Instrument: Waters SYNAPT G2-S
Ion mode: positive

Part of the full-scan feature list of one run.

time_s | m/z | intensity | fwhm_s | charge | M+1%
17 | 460.193 | 9.8e2 | 19 | - | -
19 | 405.569 | 1.2e4 | 8 | - | -
19 | 810.130 | 1.2e4 | 11 | 1 | 26
19 | 406.070 | 2.6e3 | 17 | - | -
19 | 307.095 | 1.5e3 | 45 | - | -
21 | 359.103 | 5.6e3 | 13 | - | -
21 | 424.542 | 4.8e3 | 9 | - | -
21 | 282.904 | 4.0e3 | 13 | - | -
21 | 444.007 | 2.5e3 | 25 | - | -
21 | 856.070 | 2.5e3 | 19 | - | -
21 | 280.872 | 1.2e3 | 36 | - | -
21 | 469.975 | 1.0e3 | 9 | - | -
21 | 663.986 | 9.7e2 | 45 | - | -
21 | 497.971 | 9.2e2 | 15 | - | -
21 | 500.959 | 9.1e2 | 59 | - | -
23 | 427.301 | 6.7e4 | 11 | 1 | 24
23 | 343.129 | 4.7e4 | 9 | 1 | 16
23 | 186.222 | 2.2e4 | 9 | - | -
23 | 409.291 | 2.0e4 | 11 | 1 | 25
23 | 90.977 | 2.0e4 | 9 | - | -
23 | 288.921 | 2.0e4 | 9 | - | -
23 | 341.113 | 1.9e4 | 9 | - | -
23 | 445.312 | 1.7e4 | 9 | 1 | 23
23 | 449.284 | 1.6e4 | 9 | - | -
23 | 316.929 | 1.5e4 | 7 | - | -
23 | 376.259 | 1.2e4 | 9 | 1 | 26
23 | 428.537 | 1.2e4 | 9 | - | -
23 | 443.014 | 1.2e4 | 9 | 2 | 53
23 | 422.010 | 1.1e4 | 13 | 2 | 55
23 | 220.934 | 1.1e4 | 9 | - | -
23 | 318.927 | 8.6e3 | 7 | - | -
23 | 269.056 | 7.3e3 | 9 | - | -
23 | 158.964 | 7.2e3 | 9 | - | -
23 | 229.141 | 6.3e3 | 13 | - | -
23 | 240.884 | 6.2e3 | 9 | - | -
23 | 110.009 | 6.0e3 | 11 | - | -
23 | 198.940 | 5.5e3 | 11 | - | -
23 | 261.129 | 5.5e3 | 13 | - | -
23 | 301.140 | 5.3e3 | 13 | 1 | 16
23 | 885.023 | 5.3e3 | 11 | 1 | 41
